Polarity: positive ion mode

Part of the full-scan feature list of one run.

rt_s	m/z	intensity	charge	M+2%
912	585.510	1.4e1	-	-
912	629.582	1.2e1	-	-
912	145.958	5.3e1	-	-
912	679.690	1.7e1	-	-
912	514.541	1.6e1	-	-
912	611.646	1.6e1	-	-
912	111.279	1.6e1	-	-
912	172.991	1.3e1	-	-
912	896.456	9.1e0	-	-
913	634.637	4.6e1	-	-
913	554.574	4.1e1	-	-
913	535.514	2.5e1	-	-
913	589.556	2.3e1	-	-
913	167.987	2.0e1	-	-
913	449.278	1.4e1	-	-
913	559.505	1.4e1	-	-
913	124.968	1.3e1	-	-
913	478.445	1.0e1	-	-
913	144.985	6.1e1	-	-
913	165.995	4.8e1	-	-
913	138.981	3.9e1	-	-
913	507.282	3.6e1	-	-
913	114.021	2.7e1	-	-
913	504.463	1.7e1	-	-
914	662.672	3.1e1	-	-
914	532.492	2.9e1	1	-
914	572.529	2.2e1	-	-
914	313.907	1.6e1	-	-
914	470.487	1.6e1	-	-
914	215.894	1.1e1	-	-
914	101.963	1.0e1	-	-
914	447.257	6.0e1	-	-
914	284.916	5.0e1	-	-
914	563.544	2.3e1	-	-
914	456.464	1.7e1	-	-
914	302.900	1.5e1	-	-
914	645.642	1.4e1	-	-
915	574.544	3.8e1	-	-
915	512.525	3.4e1	-	-
915	637.662	2.6e1	-	-
